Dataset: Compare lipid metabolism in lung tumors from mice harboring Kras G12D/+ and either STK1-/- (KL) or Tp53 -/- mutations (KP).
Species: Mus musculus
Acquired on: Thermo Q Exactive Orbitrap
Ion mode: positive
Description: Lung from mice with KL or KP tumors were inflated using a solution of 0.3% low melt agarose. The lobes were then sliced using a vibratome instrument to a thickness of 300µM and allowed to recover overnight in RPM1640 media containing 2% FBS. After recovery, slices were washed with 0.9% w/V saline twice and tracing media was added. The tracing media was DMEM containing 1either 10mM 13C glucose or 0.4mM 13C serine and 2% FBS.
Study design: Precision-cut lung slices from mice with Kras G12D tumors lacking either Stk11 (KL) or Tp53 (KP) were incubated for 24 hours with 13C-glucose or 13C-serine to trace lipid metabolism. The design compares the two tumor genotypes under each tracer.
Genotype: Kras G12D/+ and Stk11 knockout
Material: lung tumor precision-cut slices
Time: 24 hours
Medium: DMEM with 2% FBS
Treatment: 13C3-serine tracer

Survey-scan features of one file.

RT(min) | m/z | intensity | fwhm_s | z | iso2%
13.98 | 520.509 | 7.9e5 | 13 | - | -
13.99 | 773.653 | 5.4e6 | 6 | 1 | 16
13.99 | 797.699 | 1.4e6 | 5 | - | -
13.99 | 891.728 | 1.1e6 | 12 | - | -
13.99 | 630.597 | 8.6e5 | 4 | - | -
14.00 | 718.641 | 4.3e6 | 17 | 1 | -
14.00 | 626.572 | 1.5e6 | 8 | 1 | -
14.00 | 614.576 | 1.1e6 | 6 | - | -
14.00 | 904.679 | 7.7e5 | 5 | - | -
14.00 | 829.747 | 6.8e5 | 15 | - | -
14.01 | 681.619 | 7.5e6 | 6 | 1 | 13
14.01 | 636.559 | 1.8e6 | 5 | 1 | -
14.01 | 941.743 | 7.1e5 | 7 | - | -
14.01 | 595.560 | 6.6e5 | 5 | - | -
14.02 | 839.713 | 1.0e6 | 7 | - | -
14.02 | 1002.840 | 7.4e5 | 25 | - | -
14.03 | 802.669 | 3.3e6 | 8 | 1 | -
14.03 | 591.535 | 1.2e6 | 7 | 1 | -
14.03 | 838.712 | 1.2e6 | 7 | - | -
14.03 | 654.640 | 8.3e5 | 7 | - | -
14.03 | 896.701 | 8.0e5 | 6 | - | -
14.03 | 1067.645 | 6.4e5 | 10 | 1 | -
14.04 | 699.608 | 9.4e5 | 10 | - | -
14.04 | 940.739 | 8.7e5 | 13 | - | -
14.04 | 623.581 | 8.2e5 | 5 | - | -
14.06 | 853.655 | 2.4e6 | 8 | 1 | 21
14.06 | 1652.375 | 7.9e5 | 6 | 1 | -
14.06 | 830.718 | 7.2e5 | 8 | - | -
14.07 | 890.723 | 1.5e6 | 18 | - | -
14.07 | 1550.266 | 6.5e5 | 4 | - | -
14.08 | 893.732 | 1.8e6 | 17 | - | -
14.08 | 678.567 | 1.5e6 | 8 | - | -
14.08 | 831.720 | 8.9e5 | 7 | - | -
14.08 | 835.175 | 8.3e5 | 7 | - | -
14.10 | 636.629 | 7.5e5 | 4 | - | -
14.10 | 679.570 | 7.1e5 | 15 | - | -
14.11 | 1004.789 | 2.7e6 | 4 | 1 | -
14.12 | 943.748 | 1.5e6 | 24 | - | -
14.12 | 638.636 | 8.5e5 | 5 | - | -
14.14 | 658.577 | 2.3e6 | 6 | 1 | 19
14.14 | 632.561 | 9.0e5 | 6 | - | -
14.14 | 951.802 | 8.6e5 | 4 | - | -
14.14 | 790.772 | 8.2e5 | 13 | - | -
14.14 | 1528.370 | 7.0e5 | 4 | - | -
14.15 | 644.595 | 3.1e6 | 5 | 1 | 29
14.15 | 944.719 | 2.5e6 | 18 | - | -
14.15 | 672.593 | 2.2e6 | 5 | - | -
14.15 | 787.762 | 1.7e6 | 13 | - | -
14.15 | 791.776 | 1.4e6 | 15 | 1 | -
14.15 | 876.684 | 1.3e6 | 9 | - | -
14.15 | 580.603 | 1.1e6 | 6 | 1 | -
14.16 | 664.588 | 7.3e6 | 6 | 1 | -
14.16 | 908.807 | 5.9e6 | 26 | 1 | 23
14.16 | 775.722 | 4.4e6 | 13 | - | -
14.16 | 771.709 | 4.1e6 | 16 | - | -
14.16 | 781.743 | 3.9e6 | 14 | - | -
14.16 | 778.732 | 3.4e6 | 14 | - | -
14.16 | 783.749 | 2.8e6 | 12 | 1 | 67
14.16 | 780.739 | 2.6e6 | 14 | - | -
14.16 | 906.260 | 2.5e6 | 6 | - | -
14.16 | 1000.834 | 2.5e6 | 27 | - | -
14.16 | 647.561 | 1.7e6 | 5 | 1 | -
14.16 | 788.767 | 1.4e6 | 5 | - | -
14.16 | 927.801 | 1.1e6 | 14 | - | -
14.16 | 909.258 | 9.7e5 | 5 | - | -
14.16 | 650.595 | 7.3e5 | 4 | - | -
14.16 | 608.616 | 6.9e5 | 6 | - | -
14.16 | 954.752 | 6.6e5 | 10 | - | -
14.16 | 766.692 | 7.2e6 | 18 | 1 | 30
14.16 | 863.697 | 1.0e6 | 8 | 1 | -
14.16 | 880.680 | 8.6e5 | 6 | 1 | -
14.16 | 669.543 | 7.3e5 | 6 | - | -
14.16 | 965.811 | 7.2e5 | 21 | - | -
14.17 | 952.796 | 1.0e6 | 26 | 1 | -
14.17 | 793.783 | 9.3e5 | 10 | 1 | 78
14.18 | 777.729 | 5.6e6 | 15 | - | -
14.18 | 779.736 | 5.5e6 | 15 | - | -
14.18 | 773.715 | 3.0e6 | 13 | 1 | -
14.18 | 782.744 | 2.0e6 | 7 | - | -
14.18 | 907.260 | 1.9e6 | 5 | 1 | -
14.18 | 955.756 | 6.5e5 | 5 | - | -
14.19 | 776.725 | 2.9e6 | 13 | - | -
14.19 | 772.712 | 1.9e6 | 13 | - | -
14.19 | 677.655 | 1.9e6 | 6 | 1 | -
14.19 | 1317.211 | 1.2e6 | 9 | - | -
14.19 | 786.759 | 1.1e6 | 12 | - | -
14.19 | 905.759 | 8.8e5 | 5 | - | -
14.19 | 1325.278 | 8.3e5 | 4 | 1 | -
14.19 | 877.688 | 8.2e5 | 10 | - | -
14.19 | 1270.236 | 6.9e5 | 4 | 1 | 67
14.19 | 1292.218 | 6.8e5 | 4 | 1 | 65
14.20 | 654.667 | 2.8e6 | 9 | - | -
14.20 | 1553.382 | 1.1e6 | 6 | 1 | 52
14.20 | 1303.296 | 7.7e5 | 4 | 1 | -
14.21 | 622.578 | 4.1e6 | 6 | 1 | 12
14.21 | 636.656 | 1.9e6 | 7 | - | -
14.21 | 686.585 | 1.8e6 | 6 | 1 | -
14.21 | 789.769 | 1.7e6 | 12 | - | -
14.21 | 829.688 | 8.4e5 | 14 | - | -
14.21 | 856.680 | 7.3e5 | 10 | - | -
14.21 | 1012.919 | 7.1e5 | 9 | - | -
14.22 | 553.519 | 5.5e6 | 5 | 1 | -
14.22 | 818.664 | 4.1e6 | 9 | 1 | 18
14.22 | 612.608 | 2.6e6 | 6 | 1 | -
14.22 | 1575.364 | 1.5e6 | 7 | 1 | 74
14.22 | 1296.252 | 3.6e6 | 5 | 1 | 66
14.22 | 1318.235 | 2.9e6 | 5 | 1 | 75
14.22 | 576.506 | 1.0e6 | 7 | - | -
14.22 | 676.651 | 8.3e5 | 8 | - | -
14.23 | 707.677 | 1.8e6 | 6 | 1 | 26
14.23 | 1315.204 | 1.8e6 | 12 | - | -
14.23 | 828.684 | 1.5e6 | 19 | - | -
14.23 | 698.608 | 1.1e6 | 10 | - | -
14.24 | 964.808 | 1.1e6 | 18 | - | -
14.24 | 678.619 | 7.5e5 | 10 | 1 | -
14.24 | 871.758 | 6.7e5 | 36 | - | -
14.26 | 718.575 | 2.0e6 | 6 | 1 | -
14.26 | 811.669 | 1.8e6 | 2 | 1 | -
14.26 | 810.601 | 1.2e6 | 3 | - | -
14.26 | 724.528 | 1.2e6 | 11 | 1 | -
14.26 | 728.582 | 8.4e5 | 8 | - | -
14.26 | 857.764 | 7.1e5 | 7 | - | -
14.26 | 740.619 | 7.1e5 | 9 | - | -
14.26 | 763.604 | 7.0e5 | 13 | - | -
14.26 | 787.604 | 6.6e5 | 13 | - | -
14.27 | 919.849 | 6.0e6 | 16 | - | -
14.27 | 817.723 | 4.0e6 | 3 | - | -
14.27 | 853.751 | 2.7e6 | 10 | - | -
14.27 | 669.628 | 2.3e6 | 17 | - | -
14.27 | 1316.208 | 2.0e6 | 11 | - | -
14.27 | 793.702 | 1.9e6 | 13 | 1 | -
14.27 | 846.729 | 1.5e6 | 9 | - | -
14.27 | 887.780 | 1.3e6 | 17 | - | -
14.27 | 790.692 | 1.2e6 | 13 | - | -
14.27 | 653.663 | 1.0e6 | 5 | - | -
14.27 | 902.701 | 9.9e5 | 8 | 1 | -
14.27 | 639.592 | 7.8e5 | 6 | - | -
14.28 | 840.708 | 7.2e6 | 12 | - | -
14.28 | 943.715 | 3.7e6 | 17 | - | -
14.28 | 802.633 | 2.5e6 | 8 | 1 | -
14.28 | 855.760 | 2.3e6 | 10 | - | -
14.28 | 836.695 | 2.2e6 | 6 | 1 | 104
14.28 | 847.731 | 1.7e6 | 10 | 1 | -
14.28 | 921.856 | 1.5e6 | 16 | - | -
14.28 | 848.673 | 1.4e6 | 9 | 1 | -
14.28 | 652.660 | 1.2e6 | 7 | - | -
14.28 | 674.629 | 9.9e5 | 8 | - | -
14.28 | 1031.808 | 7.7e5 | 9 | - | -
14.28 | 679.585 | 7.6e5 | 5 | - | -
14.29 | 902.760 | 4.1e6 | 15 | 1 | 24
14.29 | 597.545 | 3.6e6 | 6 | 1 | -
14.29 | 851.745 | 3.1e6 | 10 | - | -
14.29 | 849.738 | 2.8e6 | 12 | 1 | -
14.29 | 889.726 | 1.8e6 | 10 | - | -
14.29 | 1023.821 | 1.5e6 | 39 | - | -
14.29 | 859.772 | 9.7e5 | 6 | - | -
14.29 | 635.501 | 9.3e5 | 5 | - | -
14.29 | 966.885 | 8.3e5 | 21 | 1 | -
14.29 | 687.548 | 7.8e5 | 11 | - | -
14.29 | 979.764 | 7.0e5 | 25 | - | -
14.29 | 619.527 | 7.5e6 | 5 | 1 | 11
14.29 | 869.734 | 4.0e6 | 13 | 1 | -
14.30 | 920.852 | 3.9e6 | 16 | - | -
14.30 | 852.684 | 3.4e6 | 7 | 1 | 24
14.30 | 1030.805 | 1.2e6 | 13 | - | -
14.30 | 865.554 | 7.9e5 | 10 | - | -
14.30 | 956.807 | 7.9e5 | 14 | 1 | -
14.30 | 804.639 | 7.4e5 | 9 | - | -
14.30 | 888.838 | 6.9e5 | 22 | - | -
14.30 | 976.813 | 6.5e5 | 10 | - | -
14.31 | 958.786 | 5.0e6 | 13 | 1 | 26
14.31 | 960.892 | 6.7e5 | 24 | - | -
14.31 | 652.587 | 6.5e5 | 13 | - | -
14.32 | 672.593 | 6.5e6 | 6 | - | -
14.32 | 704.582 | 2.0e6 | 6 | 1 | -
14.32 | 846.686 | 2.0e6 | 15 | - | -
14.32 | 1022.817 | 1.9e6 | 39 | - | -
14.32 | 1007.883 | 1.4e6 | 26 | - | -
14.32 | 1174.055 | 1.4e6 | 4 | 1 | -
14.32 | 945.721 | 1.0e6 | 16 | - | -
14.32 | 758.383 | 9.5e5 | 6 | - | -
14.32 | 674.599 | 9.3e5 | 4 | - | -
14.32 | 1267.150 | 8.9e5 | 6 | 1 | -
14.32 | 791.562 | 8.0e5 | 11 | - | -
14.32 | 866.662 | 7.5e5 | 16 | - | -
14.33 | 854.756 | 1.7e6 | 15 | - | -
14.34 | 828.648 | 2.4e6 | 7 | 1 | -
14.34 | 977.757 | 2.3e6 | 20 | 1 | -
14.34 | 593.491 | 2.0e6 | 5 | 1 | -
14.34 | 770.682 | 1.2e6 | 15 | - | -
14.34 | 993.732 | 6.7e5 | 16 | - | -
14.35 | 974.808 | 7.4e6 | 23 | 1 | -
14.35 | 606.619 | 3.9e6 | 7 | 1 | -
14.35 | 1132.045 | 2.5e6 | 5 | 1 | 40
14.35 | 1225.139 | 2.0e6 | 6 | 1 | 34
14.35 | 1024.824 | 7.8e5 | 17 | - | -
14.35 | 695.559 | 6.9e5 | 5 | - | -
14.36 | 582.554 | 5.1e6 | 6 | - | -
14.36 | 613.556 | 1.6e6 | 6 | - | -
14.36 | 826.714 | 1.1e6 | 6 | - | -
